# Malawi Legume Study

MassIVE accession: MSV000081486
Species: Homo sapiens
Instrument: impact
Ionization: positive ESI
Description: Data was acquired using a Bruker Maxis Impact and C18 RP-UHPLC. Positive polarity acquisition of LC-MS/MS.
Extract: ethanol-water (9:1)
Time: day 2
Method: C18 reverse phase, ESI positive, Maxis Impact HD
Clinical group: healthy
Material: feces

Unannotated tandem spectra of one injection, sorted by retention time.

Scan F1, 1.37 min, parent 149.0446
strong (>30%): 78.9998 84.9579 88.0127 97.9918 99.0037 105.0316 126.0735 132.0085 144.0005 147.0283
medium (5-30%): 96.9982 130.0164 130.0508 132.0959

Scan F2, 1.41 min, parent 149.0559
strong (>30%): 105.0378 106.0374 129.0119 130.0511 131.9504 132.0040 133.0084 137.0580

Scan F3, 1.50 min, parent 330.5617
strong (>30%): 149.0605 162.0559
medium (5-30%): 136.0606 147.9934 190.0508 192.0307 208.0631 210.0472 228.0576 236.0219 246.0062 252.0241 254.0379 256.0395 264.0189 282.0224 284.0385 300.0416 303.1806 306.0138 314.0131 315.1321

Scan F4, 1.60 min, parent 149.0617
strong (>30%): 149.0611
medium (5-30%): 104.0083 105.0104 105.0351 120.9797 127.0396 130.0075 132.0058 134.0463 146.9972
weak (<5%): 132.1036 139.9839

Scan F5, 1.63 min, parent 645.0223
strong (>30%): 187.1436 190.0553 252.1354 254.0366 279.9396 285.8888 300.0229 334.9658 412.4518 438.8690 455.9446 459.3294 467.9335 482.8003 483.2672 495.0391 554.5217 561.9373 574.3288 576.4667 638.9714 645.0176

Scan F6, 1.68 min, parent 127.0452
strong (>30%): 84.9584 102.9710
medium (5-30%): 82.0635 104.8721 108.0465 109.0271 114.0245

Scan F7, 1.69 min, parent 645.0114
strong (>30%): 211.0803 240.0709 273.9779 285.0763 328.8305 339.0908 366.8475 369.0681 398.0201 428.8232 464.3828 473.9328 475.1306 511.0344 515.1097 531.3533 542.9686 552.9060 556.7667 571.8407 571.8995 645.0082

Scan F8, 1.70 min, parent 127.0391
strong (>30%): 127.0385
medium (5-30%): 84.9597 85.9450 102.9693
weak (<5%): 82.0653 85.9633 100.0713 108.0458 120.9794

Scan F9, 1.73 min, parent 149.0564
strong (>30%): 149.0592
medium (5-30%): 87.0419 102.0547 102.9695 105.0320 112.0448 115.9975 122.0061 122.0315 124.0328 130.0056 132.0046 133.0348 136.0496 138.0350 139.0511 140.0141

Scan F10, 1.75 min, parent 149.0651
strong (>30%): 149.0618
medium (5-30%): 95.0479 102.9706 105.0340 130.0916 136.9940 138.0332
weak (<5%): 77.0410 99.0419 126.0210 132.0063

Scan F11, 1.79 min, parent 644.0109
strong (>30%): 644.0110
medium (5-30%): 97.0280 111.9923 216.9200 249.8658 305.0339 313.0686 329.0902 335.1441 348.9923 350.0055 366.9049 395.0258 424.4936 452.0722 453.7840 488.4529 518.1832 521.8580 559.1451 587.9909 602.0548

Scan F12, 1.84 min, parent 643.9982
strong (>30%): 86.0602 141.0630 185.1309 267.9539 281.7340 321.9689 329.3625 337.1015 375.0998 376.9846 400.8183 400.9615 468.1265 469.1718 472.8583 484.1729 484.5122 500.9561 527.7067 538.4071 549.1547 608.0941

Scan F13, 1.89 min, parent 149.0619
strong (>30%): 149.0612
medium (5-30%): 109.0756 120.0222 124.0243 138.9854
weak (<5%): 84.9515 125.0056 128.8310

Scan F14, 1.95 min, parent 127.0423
strong (>30%): 84.9592 127.0397
medium (5-30%): 102.9697 108.0424 109.0250
weak (<5%): 80.0467 81.0321 85.9372 97.9912 101.0172 115.9416 120.9829

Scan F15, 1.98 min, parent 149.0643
strong (>30%): 149.0619
medium (5-30%): 79.0169 84.0468 99.0056 105.0348 137.0461 137.9890
weak (<5%): 104.0064

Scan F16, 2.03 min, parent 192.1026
strong (>30%): 192.1038
medium (5-30%): 117.9926 135.0493 149.0805 167.9768 168.0392 173.0188
weak (<5%): 136.0484 139.9726 145.0695 150.0141 150.0809 153.0715 153.9525 160.0000 169.9704 177.0069 178.0580 184.0233

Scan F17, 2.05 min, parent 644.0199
strong (>30%): 644.0138
medium (5-30%): 125.0308 215.1345 249.9959 259.0899 278.0280 306.9732 373.9393 380.0166 410.2666 421.2534 426.2373 428.2349 438.3067 452.9063 476.3959 506.4672 513.5865 519.9231 539.2207 559.6808 612.2007

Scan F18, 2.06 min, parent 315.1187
strong (>30%): 149.0598
medium (5-30%): 105.0339 149.0237 150.0650 173.0535 230.0762 245.0681 271.1343 273.0255
weak (<5%): 135.0170 160.9914 199.1880 213.0418 238.9400 250.9467 263.9616 264.0728 264.9632 265.0884 268.9894 280.7618 299.1991

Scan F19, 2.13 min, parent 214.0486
strong (>30%): 214.0467
medium (5-30%): 84.9557 86.9555 99.9860 145.0048 162.0072 181.0898 190.0787 197.0029 197.0958 210.9786 211.1045 211.2173
weak (<5%): 125.9923

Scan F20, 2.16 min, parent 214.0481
strong (>30%): 214.0506
medium (5-30%): 125.9873 129.0980 130.0327 143.9972 146.0453 153.0507 160.9125 162.0089 167.9454 172.8981 189.0489
weak (<5%): 190.9677

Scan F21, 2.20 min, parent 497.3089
strong (>30%): 497.3127
medium (5-30%): 118.9897 126.0561 129.1410 147.0459 162.0779 202.0163 272.0306 273.0115 276.1893 291.1187 292.9879 296.9670 303.1737 303.8210 317.9658 345.0042 348.2416 358.2175 367.8195 377.2486 487.5456

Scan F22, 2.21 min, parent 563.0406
strong (>30%): 293.0154
medium (5-30%): 126.0557 156.0206 212.9978 220.0309 248.0558 271.0342 272.0349 291.9745 294.0119 295.0063 298.1105 308.9664 317.9813 321.0208 383.2489 425.1514 446.9423 456.4163 468.6960 489.4811 492.3356

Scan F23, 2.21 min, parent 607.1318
strong (>30%): 337.1045
medium (5-30%): 114.0920 140.0163 156.0104 157.0999 285.1653 338.0776 338.1147 341.0947 363.0158 394.9866 422.8695 430.3948 433.0510 508.4120 518.2421 526.9497 540.9293
weak (<5%): 251.9583 266.0423 452.4674 538.2982

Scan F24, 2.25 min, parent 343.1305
strong (>30%): 343.1337
medium (5-30%): 84.0473 156.0106 163.0765 164.0832 174.1333 177.1965 178.0585 199.1749 213.0668 227.1819 231.8560 234.1647 257.1188 264.0886 266.9507 271.0142 280.0001 285.1439 291.0232 296.8966 325.1094

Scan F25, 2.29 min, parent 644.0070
strong (>30%): 644.0118
medium (5-30%): 201.0772 205.0646 209.9994 211.0420 219.9227 230.9807 251.1179 313.2684 314.1706 364.8679 369.1054 411.8310 441.4703 453.2225 458.5415 460.9825 464.8198 495.3624 528.4692 552.8937 575.2257

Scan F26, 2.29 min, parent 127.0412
strong (>30%): 127.0392
medium (5-30%): 78.9964 84.9606 102.9682 108.0251 111.9964
weak (<5%): 90.9027

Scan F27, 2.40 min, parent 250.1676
strong (>30%): 107.0490 108.0537 155.1168 205.0229 223.0269 225.0927 226.0980 248.1487
medium (5-30%): 91.0527 112.1090 129.1393 135.0469 163.0429 202.0155 203.2387 209.0586 213.1641 220.9435 224.1079 229.2048 240.1395 250.1686

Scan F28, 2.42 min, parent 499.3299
strong (>30%): 496.3027 497.3039 499.3271
medium (5-30%): 112.1152 129.1395 149.0552 155.1215 206.1187 214.0927 225.0843 226.0947 230.2130 269.2270 277.1950 358.9562 424.2356 479.2712
weak (<5%): 180.0947 274.9838 347.1450 351.1422 422.2072

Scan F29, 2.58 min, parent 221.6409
strong (>30%): 107.0491 206.1191
medium (5-30%): 108.0528
weak (<5%): 121.0657 207.1181

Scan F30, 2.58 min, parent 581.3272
strong (>30%): 140.0689
medium (5-30%): 87.1059 141.0685 150.9827 257.1056 295.0676 303.0764 353.1873 359.9688 372.1812 385.1262 403.0274 433.1913 436.0194 442.9726 449.9167 470.4915 476.7571 503.0962 520.8790 530.7211 534.3997

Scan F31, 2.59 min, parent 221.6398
strong (>30%): 107.0487 206.1183
medium (5-30%): 207.1226
weak (<5%): 108.0512 121.0643 149.0610

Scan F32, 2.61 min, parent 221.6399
strong (>30%): 107.0490 206.1171
medium (5-30%): 108.0516
weak (<5%): 121.0635 207.1195

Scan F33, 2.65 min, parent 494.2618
strong (>30%): 494.2619
medium (5-30%): 115.9998 211.0569 247.8575 266.9467 273.0398 299.1911 330.8983 347.2725 350.0828 376.9673 384.6572 389.0787 393.0280 421.8899 430.9448 434.9566 436.3211 460.8246 488.7660
weak (<5%): 128.0021 414.0864

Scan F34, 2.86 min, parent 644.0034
strong (>30%): 644.0105
medium (5-30%): 86.0983 245.9380 265.9487 282.9155 309.9772 323.0994 329.1536 330.1874 347.0597 348.9956 359.0942 420.6819 427.9003 435.9509 439.4337 440.8442 495.6869 518.3356 525.4077 530.5523 582.0340

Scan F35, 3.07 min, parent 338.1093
strong (>30%): 182.0824 338.1099
medium (5-30%): 98.9815 124.0743 149.1286 164.0649 165.0402 176.9781 177.0284 210.1195 219.1036 229.0318 230.9584 242.1829 295.0964 319.1549 322.2987 323.0010 323.1642 323.7903 335.6925 335.8235

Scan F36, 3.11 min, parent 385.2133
strong (>30%): 220.1341 237.1612 260.1297 385.2160
medium (5-30%): 107.0421 134.0936 149.0254 149.0578 174.1100 201.1278 205.0256 213.0859 236.9841 238.1663 247.9228 250.0516 256.9778 257.9710 303.1876 314.1656 328.0620 383.2101

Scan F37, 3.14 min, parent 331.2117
strong (>30%): 149.0596 331.2104
medium (5-30%): 86.0986 150.0625 170.9585 209.0971 250.1078 285.1252 329.1928
weak (<5%): 116.0643 146.1160 153.1245 165.1150 183.0908 227.1865 229.0620 243.0884 259.8360 261.0921 274.1121 309.0153 329.0621

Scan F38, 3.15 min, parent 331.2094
strong (>30%): 331.2093
medium (5-30%): 149.0615 329.1967
weak (<5%): 105.0315 150.0380 150.0691 171.1018 175.0357 185.1306 189.0964 204.0476 209.0235 225.0411 244.8852 261.1681 273.1795 284.1731 293.1750 302.1728 308.9620 315.0097 329.1398

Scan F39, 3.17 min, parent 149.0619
strong (>30%): 149.0600
medium (5-30%): 105.0319 122.0207 130.0835

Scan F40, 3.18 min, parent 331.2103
strong (>30%): 331.2109
medium (5-30%): 149.0594 329.1907
weak (<5%): 101.0625 103.0444 125.0958 136.0552 149.0321 150.0662 160.0558 166.0595 188.9984 219.0212 246.0302 246.0849 249.1490 265.9128 273.0670 306.0074 308.9026 328.8738 329.0774

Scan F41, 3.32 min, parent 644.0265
strong (>30%): 103.0503 131.9719 208.0613 241.1345 253.0861 311.0063 339.0647 353.9611 379.2317 399.1052 413.1532 413.9769 423.9743 427.4377 443.0730 477.0556 480.8633 510.8444 525.1067 527.1228 555.6371 562.9789

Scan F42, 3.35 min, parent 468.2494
strong (>30%): 344.1707 468.2503
medium (5-30%): 135.0047 140.0658 160.0806 172.0479 197.1437 205.0222 210.9257 211.1194 237.0823 268.1356 271.1459 282.9142 283.1437 285.1584 317.9310 345.1747 363.0211 375.0941 384.8525 385.9575

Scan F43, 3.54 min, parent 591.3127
strong (>30%): 343.1674 591.3118
medium (5-30%): 121.0604 175.0970 206.1149 229.0212 231.0370 268.8111 273.0808 276.1442 282.0129 344.1694 364.1223 400.7007 432.7933 460.8015 467.0397 498.9940 521.0007 534.1156 563.7762 589.2184

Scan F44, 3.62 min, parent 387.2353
strong (>30%): 353.2492 371.2567 387.2358
medium (5-30%): 94.0374 135.1138 159.0135 180.1039 212.1385 215.1454 221.1348 229.1114 233.1433 247.0823 256.1187 269.1147 295.9921 297.9952 321.1465 354.2590 369.4221 372.2555 377.0000

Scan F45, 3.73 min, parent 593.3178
strong (>30%): 343.1663 591.3179
medium (5-30%): 164.0732 344.1698
weak (<5%): 211.1246 345.1782 466.2331 467.2406 593.3250

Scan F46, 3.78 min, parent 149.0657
strong (>30%): 99.0055 103.0217 105.0350 107.0842 122.0270 132.0037 133.0691 138.0081

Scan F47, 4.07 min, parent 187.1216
strong (>30%): 187.1225
medium (5-30%): 84.9589 97.9918 102.9700 140.9993 146.0309 146.9671 147.0442 151.0105 159.0120 162.0069 163.1129 163.9326 167.0970 169.0839 170.9628 175.0312 176.0275 177.0182 181.1242 181.9226 181.9503

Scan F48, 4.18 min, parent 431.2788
strong (>30%): 431.2804
medium (5-30%): 105.0376 123.1126 125.0954 197.0127 215.0231 227.1581 231.0744 254.0840 258.2331 293.1646 299.1040 348.1397 358.2618 378.1743 380.2092 386.0086 401.1787 409.0188 413.3014 428.3640 429.1630

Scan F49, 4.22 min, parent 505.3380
strong (>30%): 505.3406
medium (5-30%): 124.9914 145.0360 160.0589 175.1322 182.0427 241.0819 273.0712 349.6544 353.2508 363.1491 373.3354 391.2811 404.6571 407.2426 427.2132 445.2242 453.2236 481.2447 492.0394
weak (<5%): 325.0230 369.1373

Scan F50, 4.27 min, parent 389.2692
strong (>30%): 335.2364 353.2489 371.2581 389.2647
medium (5-30%): 119.0844 147.1142 185.1306 193.1269 209.1318 211.1520 213.1635 225.1609 227.1436 243.1360 243.1756 245.1577 253.1548 271.1736 307.2369 317.2261 354.2548 372.2563

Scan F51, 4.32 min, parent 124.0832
strong (>30%): 83.0599 84.9524 107.0607

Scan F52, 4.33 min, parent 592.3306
strong (>30%): 301.1564 343.1673 466.2353
medium (5-30%): 153.0667 180.1035 279.2101 299.1440 302.1594 303.1734 319.0610 333.1828 344.1683 345.1765 346.1975 404.1836 406.2163 438.2072 464.2125 465.2256 467.2477 589.2922 592.3280

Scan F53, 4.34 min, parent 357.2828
strong (>30%): 357.2817
medium (5-30%): 109.1028 123.1196 133.1016 135.1174 147.1188 149.0943 163.1521 175.1511 193.1262 194.1008 195.1391 201.1658 215.1841 217.1561 247.1712 257.2312 275.2191 290.1214 299.1095 339.2383 355.2396

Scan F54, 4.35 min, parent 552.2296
strong (>30%): 413.2388 529.2189
medium (5-30%): 161.1368 187.1366 357.3008 377.0941 395.2277 404.1161 414.2432 429.2293 431.2496 432.2472 445.2150 454.5518 493.1935 511.2070 512.2034 530.2138 547.2405
weak (<5%): 136.9229 321.0414 336.1766

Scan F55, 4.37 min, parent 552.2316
strong (>30%): 413.2386 431.2448 493.1954 511.2021 529.2126 530.2228
medium (5-30%): 219.0710 263.0945 269.1098 395.2318 396.2314 414.2422 432.2380 449.2575 494.1931 512.2115 529.1424 530.1168 531.2166 547.2291 548.2290 552.2310

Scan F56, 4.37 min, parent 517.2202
strong (>30%): 142.9395 517.2219
medium (5-30%): 86.9553 119.0411 135.0790 136.0099 144.9361 165.1281 255.2141 257.1208 263.1854 273.1606 279.0139 308.0332 309.0907 354.0900 371.2887 372.8126 399.2160 487.5474 497.2173 511.1328

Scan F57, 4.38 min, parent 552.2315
strong (>30%): 413.2364 511.2035 529.2115 530.2158
medium (5-30%): 172.9424 175.1466 251.1016 331.1588 395.2241 413.1966 414.2096 414.2455 431.2437 432.2510 449.2575 493.1972 494.1897 511.0661 512.2064 513.1995 531.2213 547.2277

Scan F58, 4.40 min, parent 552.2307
strong (>30%): 413.2370 431.2548 511.2032 529.2147 530.2206
medium (5-30%): 331.1603 395.2228 414.2395 432.2494 493.1982 494.1971 512.2112 513.2101 531.2172 532.2130 552.2349
weak (<5%): 121.1005 201.1616 251.0964 357.2783 415.2402 550.3279

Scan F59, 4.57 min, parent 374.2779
strong (>30%): 355.2652 356.2681
medium (5-30%): 145.0999 159.1176 227.1817 239.1811 245.1544 254.2067 337.2539 357.2689 374.2793
weak (<5%): 95.0849 133.1010 143.0872 147.1161 171.1171 185.1321 199.1490 213.1608 261.1866 273.1865 319.2430

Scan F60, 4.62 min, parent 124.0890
strong (>30%): 124.0874
medium (5-30%): 83.0598 84.9585

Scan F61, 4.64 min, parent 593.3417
strong (>30%): 180.1026 303.1750 343.1635 591.3154
medium (5-30%): 84.9587 140.0673 181.1116 272.0778 301.1526 303.1376 304.1784 309.1304 343.0939 344.1735 406.2251 411.2032 445.2910 449.2687 465.2444 468.2439 505.0256 573.2819

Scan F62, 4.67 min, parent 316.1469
strong (>30%): 149.0600 180.1014
medium (5-30%): 105.0329 124.0746 178.0558 206.0512 222.0435 240.0551 242.0718 258.0701 283.9914 303.1724
weak (<5%): 125.0805 196.0679 199.9843 254.0931 256.2606 260.0775 265.0523 270.1596 305.9806 314.2776

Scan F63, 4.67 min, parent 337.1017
strong (>30%): 180.1027 337.1067
medium (5-30%): 258.0637 303.1745 316.1445
weak (<5%): 148.9249 166.0851 171.0080 181.1006 196.0693 201.0489 204.0274 204.9470 205.0429 214.0762 240.0536 243.0741 250.1054 257.7372 291.1822 305.1772 329.1153
